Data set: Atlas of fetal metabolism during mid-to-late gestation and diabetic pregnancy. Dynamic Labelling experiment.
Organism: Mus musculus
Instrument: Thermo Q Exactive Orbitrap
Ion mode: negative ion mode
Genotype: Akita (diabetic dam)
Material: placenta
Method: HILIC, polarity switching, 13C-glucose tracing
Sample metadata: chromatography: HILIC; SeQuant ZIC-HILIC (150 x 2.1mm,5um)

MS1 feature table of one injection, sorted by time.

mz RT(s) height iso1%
316.8836 371 3.7e4 -
211.0002 374 1.7e5 -
220.1180 374 1.4e5 -
272.0879 374 9.3e4 -
148.0502 374 5.9e4 -
395.9854 374 4.4e4 -
471.0674 377 1.7e5 -
188.9728 377 1.5e5 -
310.0771 377 1.1e5 -
435.1716 377 5.0e4 -
225.9602 379 1.4e5 -
123.9952 379 1.4e5 -
329.0237 379 1.4e5 -
207.9883 379 1.0e5 -
262.0146 379 9.4e4 -
455.7966 379 8.4e4 -
363.8720 379 7.4e4 -
142.0859 379 5.3e4 -
84.0077 379 3.4e4 -
358.0200 379 3.3e4 -
344.9400 382 2.0e5 -
464.8807 382 1.7e5 -
81.9514 382 1.7e5 -
263.9167 382 1.6e5 -
401.8275 382 1.4e5 -
80.9637 382 1.4e5 -
386.9328 382 1.2e5 -
228.0630 382 1.2e5 -
382.8515 382 1.0e5 -
197.9385 382 1.0e5 -
263.9551 382 1.0e5 -
197.9830 382 9.9e4 -
121.9903 382 9.6e4 -
524.8441 382 9.0e4 -
310.9115 382 5.8e4 -
298.0227 385 1.7e5 -
319.8823 385 1.6e5 -
279.9291 385 1.5e5 -
482.8516 385 1.1e5 -
562.8000 385 9.4e4 -
102.0182 385 9.0e4 -
259.9740 385 8.8e4 -
466.8766 385 7.5e4 -
385.8539 385 7.1e4 -
546.8263 385 6.9e4 -
366.8775 385 4.7e4 -
403.5538 388 2.1e5 -
226.9952 388 1.5e5 -
194.9912 388 1.2e5 -
808.1153 388 8.4e4 -
162.9564 388 8.2e4 -
439.8221 388 8.0e4 -
176.0425 392 1.5e5 -
137.0341 392 1.5e5 -
219.0263 392 1.3e5 -
329.9291 392 1.0e5 -
254.8706 392 7.6e4 -
140.9772 392 7.3e4 -
360.7960 392 6.9e4 -
187.0905 392 6.7e4 -
210.8806 392 6.4e4 -
303.8249 392 5.7e4 -
155.0577 392 5.5e4 -
432.7361 392 4.9e4 -
328.0773 392 3.7e4 -
199.9073 392 3.6e4 -
254.6971 392 3.4e4 -
150.9455 392 3.0e4 -
359.7911 392 2.7e4 -
266.0097 392 2.5e4 -
160.0503 392 2.5e4 -
188.9018 392 2.4e4 -
112.9866 395 1.3e5 -
72.9917 395 1.2e5 -
430.7380 395 1.0e5 -
376.7698 395 9.4e4 -
307.1137 395 8.8e4 -
278.8507 395 8.2e4 -
194.9066 395 7.0e4 -
168.9530 395 6.3e4 -
161.9560 395 5.6e4 -
338.8139 395 5.6e4 -
341.8190 395 5.4e4 -
140.9381 395 5.4e4 -
219.8810 395 4.8e4 -
123.9007 395 4.6e4 -
309.1081 395 4.4e4 -
514.6812 395 4.3e4 -
231.0200 395 3.9e4 -
270.8478 395 3.8e4 -
474.7279 395 3.7e4 -
98.9471 395 3.7e4 -
416.7624 395 3.6e4 -
253.0010 395 3.4e4 -
436.7723 395 3.3e4 -
116.9538 395 3.2e4 -
182.9090 395 2.6e4 -
260.8788 398 1.1e5 -
414.7643 398 9.9e4 -
396.1132 398 8.8e4 -
342.8241 398 7.9e4 -
496.7094 398 6.4e4 -
203.9071 398 5.2e4 -
253.0556 398 4.9e4 -
398.7903 398 4.3e4 -
320.8424 398 4.3e4 -
480.7353 398 3.9e4 -
144.9741 398 3.8e4 -
118.9624 398 3.6e4 -
113.0593 398 2.5e4 -
146.0345 398 2.2e4 -
159.0284 401 1.1e5 -
241.0106 401 1.0e5 -
185.0809 401 2.3e4 -
153.0267 405 1.1e5 -
178.9327 405 4.1e4 -
164.9536 405 2.8e4 -
209.0654 405 2.7e4 -
320.8212 405 2.4e4 -
218.0659 408 1.9e5 -
304.9549 408 1.8e5 -
247.9836 408 1.4e5 -
165.0178 408 1.2e5 -
367.0412 408 1.0e5 -
336.1667 408 9.4e4 -
274.1764 408 8.8e4 -
95.0236 408 7.5e4 -
360.9216 408 6.9e4 -
232.0095 408 6.5e4 -
266.9783 408 5.8e4 -
165.9897 408 5.3e4 -
433.1446 408 4.4e4 -
288.9811 408 3.1e4 -
156.1015 408 2.9e4 -
304.8474 408 2.3e4 -
96.9834 408 2.0e4 -
73.5678 411 2.0e5 -
310.1134 411 1.9e5 -
101.0706 411 1.9e5 -
385.1449 411 1.6e5 -
562.0335 411 1.5e5 -
427.1245 411 1.4e5 -
148.0705 411 1.4e5 -
149.0439 411 1.3e5 -
684.0817 411 1.3e5 -
313.1120 411 1.3e5 -
756.0217 411 1.2e5 -
107.0236 411 1.2e5 -
700.0550 411 1.2e5 -
145.0679 411 1.0e5 -
333.0583 411 1.0e5 -
255.0379 411 7.2e4 -
842.1613 411 6.7e4 -
97.0393 411 6.5e4 -
316.1330 411 5.5e4 -
73.5666 411 5.2e4 -
145.0699 411 5.1e4 -
330.1407 411 4.7e4 -
328.1338 411 4.3e4 -
334.1246 411 3.9e4 -
408.0100 411 3.9e4 -
150.0157 411 3.7e4 -
426.1287 411 3.3e4 -
207.0351 411 3.2e4 -
221.0655 411 2.8e4 -
114.9348 411 2.8e4 -
353.0580 411 2.6e4 -
226.0321 414 1.9e5 -
121.0392 414 1.8e5 -
324.0155 414 1.8e5 -
217.1183 414 5.0e4 -
170.9687 414 4.7e4 -
123.0469 414 4.4e4 -
158.9687 414 4.2e4 -
142.0494 414 2.9e4 -
99.0549 414 2.3e4 -
344.0307 417 2.1e5 -
294.0949 417 1.9e5 -
110.0068 417 1.2e5 -
74.0224 417 9.9e4 -
105.0367 417 8.5e4 -
328.0574 417 8.0e4 -
272.0880 417 7.9e4 -
359.1184 417 7.7e4 -
168.9894 417 5.6e4 -
420.1167 417 5.2e4 -
102.9425 417 3.4e4 -
144.0652 421 4.2e4 -
126.9789 421 4.1e4 -
90.0263 421 3.9e4 -
141.0154 421 3.8e4 -
99.9244 421 2.6e4 -
412.0301 423 2.1e5 -
223.9930 423 1.8e5 -
147.0416 423 1.8e5 -
441.1028 423 1.7e5 -
239.9671 423 1.6e5 -
314.0863 423 1.4e5 -
471.1032 423 1.4e5 -
330.0698 423 1.4e5 -
364.0638 423 9.7e4 -
326.1081 423 8.2e4 -
234.9768 423 8.0e4 -
270.9618 423 6.3e4 -
368.0253 423 5.8e4 -
632.2022 423 5.7e4 -
100.0390 423 5.5e4 -
125.0225 423 4.6e4 -
190.9503 423 3.3e4 -
155.1063 423 2.4e4 -
169.1220 423 2.3e4 -
299.0969 426 2.0e5 -
302.0999 426 1.3e5 -
298.1126 426 1.3e5 -
337.0522 426 1.2e5 -
181.0257 426 1.2e5 -
428.1071 426 1.2e5 -
335.0733 426 1.1e5 -
353.0257 426 1.1e5 -
124.9995 426 8.8e4 -
436.1574 426 6.8e4 -
185.0554 426 6.6e4 -
223.9834 426 6.5e4 -
167.0100 426 6.0e4 -
261.0718 426 5.7e4 -
230.0177 426 5.3e4 -
146.0529 426 5.0e4 -
219.0028 426 4.9e4 -
346.1260 426 4.3e4 -
289.9554 426 3.7e4 -
174.9764 426 3.6e4 -
187.0963 426 3.0e4 -
230.9432 426 2.4e4 -
143.0335 429 2.0e5 -
316.1446 429 1.6e5 -
485.1821 429 1.5e5 -
247.0925 429 1.3e5 -
457.1669 429 1.2e5 -
224.9730 429 1.2e5 -
260.0224 429 1.1e5 -
365.1341 429 1.1e5 -
316.1153 429 9.7e4 -
131.0333 429 9.4e4 -
378.1488 429 8.5e4 -
212.0641 429 8.0e4 -
376.1340 429 8.0e4 -
208.0093 429 7.7e4 -
170.0148 429 7.5e4 -
296.0368 429 7.5e4 -
341.1484 429 7.4e4 -
331.1256 429 7.2e4 -
224.0640 429 7.0e4 -
581.1944 429 6.9e4 -
240.0380 429 6.8e4 -
304.1141 429 6.2e4 -
442.1656 429 5.6e4 -
228.0381 429 5.5e4 -
553.1844 429 5.3e4 -
547.1663 429 5.0e4 -
153.0154 429 4.9e4 -
207.0027 429 4.8e4 -
625.1580 429 4.4e4 -
266.0363 429 4.3e4 -
371.1252 429 4.1e4 -
166.0605 429 2.3e4 -
99.0073 432 1.9e5 -
165.0390 432 1.8e5 -
283.0288 432 1.5e5 -
206.9624 432 1.5e5 -
124.0085 432 1.4e5 -
209.0291 432 1.4e5 -
291.0478 432 1.3e5 -
290.1179 432 1.3e5 -
217.0818 432 1.1e5 -
443.1388 432 8.4e4 -
349.1603 432 7.7e4 -
223.0488 432 7.2e4 -
96.9977 432 7.0e4 -
401.0739 432 6.6e4 -
167.0642 432 6.2e4 -
137.9878 432 5.5e4 -
126.0160 432 4.9e4 -
170.1002 432 4.7e4 -
126.0135 432 4.6e4 -
141.0114 432 4.1e4 -
238.1075 432 3.8e4 -
130.9971 432 2.9e4 -
250.1440 432 2.2e4 -
145.0968 435 2.0e5 -
469.0876 435 1.4e5 -
264.1080 435 1.2e5 -
187.1075 435 1.1e5 -
410.0143 435 5.2e4 -
122.0344 435 3.8e4 -
243.0977 435 3.0e4 -
183.0397 438 1.2e5 -
142.0496 438 8.7e4 -
169.0604 438 6.1e4 -
139.0499 438 5.7e4 -
213.0504 438 4.3e4 -
195.0401 438 4.2e4 -
214.0563 438 3.6e4 -
241.2162 438 2.2e4 -
272.0533 442 2.1e5 11
303.0226 442 1.7e5 -
132.0247 442 1.4e5 -
132.0235 442 1.4e5 -
135.0388 442 1.3e5 -
146.0508 442 1.3e5 -
209.9775 442 1.1e5 -
133.0259 442 7.3e4 -
213.0158 442 6.9e4 -
361.0030 442 6.1e4 -
132.0220 442 5.7e4 -
225.9514 442 4.3e4 -
369.0663 442 3.7e4 -
175.0364 442 3.2e4 -
283.1038 442 2.8e4 -
102.0575 442 2.4e4 -
200.9406 442 1.8e4 -
108.0440 442 1.6e4 -
315.0797 445 1.5e5 -
343.0898 445 1.3e5 -
252.0036 445 1.2e5 -
208.0191 445 8.0e4 -
196.0213 445 7.8e4 -
423.0283 445 6.3e4 -
410.0970 445 5.0e4 -
195.0052 445 3.1e4 -
196.9245 445 2.7e4 -
140.0104 448 6.8e4 -
225.0981 448 6.2e4 -
231.0598 448 4.8e4 -
144.0764 448 3.9e4 -
223.0272 448 1.9e4 -
269.0880 448 1.5e4 -
310.9929 451 1.4e5 -
190.0166 451 1.4e5 -
316.0332 451 5.4e4 -
260.0063 451 4.5e4 -
260.8789 451 4.0e4 -
134.9241 451 3.9e4 -
128.0703 451 1.6e4 -
132.8663 451 1.6e4 -
381.2018 451 1.5e4 -
168.0417 454 1.4e5 -
115.0490 454 1.2e5 -
152.0104 454 1.1e5 -
95.9604 454 7.2e4 -
118.9500 454 6.0e4 -
144.9740 454 3.4e4 -
136.9607 454 3.4e4 -
250.0923 454 3.4e4 -
84.0441 454 2.4e4 -
280.0347 454 2.3e4 -
228.0631 454 2.0e4 -
170.0809 454 1.8e4 -
153.0907 454 1.4e4 -
194.0034 457 1.1e5 -
132.0339 457 9.2e4 -
337.0770 457 7.7e4 -
229.0818 457 7.0e4 -
275.9494 457 6.0e4 -
259.9757 457 5.4e4 -
192.9886 457 4.3e4 -
244.0322 457 4.1e4 -
180.9506 457 3.9e4 -
315.0403 457 3.4e4 -
353.0507 457 3.4e4 -
315.9594 457 3.1e4 -
291.9234 457 2.9e4 -
306.0487 457 2.9e4 -
225.0637 457 2.5e4 -
98.9724 457 2.4e4 -
316.1138 461 6.3e4 -
480.1816 461 6.0e4 -
382.5487 461 3.3e4 -
356.1062 461 3.3e4 -
236.0635 461 3.2e4 -
311.9622 461 1.6e4 -
211.0001 464 1.8e5 -
174.0152 464 7.6e4 -
258.0586 464 3.9e4 -
296.0853 464 3.7e4 -
326.8504 464 3.3e4 -
212.0431 464 3.2e4 -
178.9326 464 3.0e4 -
157.0604 464 2.1e4 -
239.0156 464 2.1e4 -
366.8426 464 2.1e4 -
294.1781 464 1.6e4 -
196.0690 467 1.4e5 -
204.9121 467 1.2e5 -
347.9995 467 9.7e4 -
228.9307 467 9.4e4 -
244.9048 467 8.8e4 -
171.0397 467 7.0e4 -
188.9380 467 6.9e4 -
188.0099 467 5.8e4 -
310.8766 467 5.1e4 -
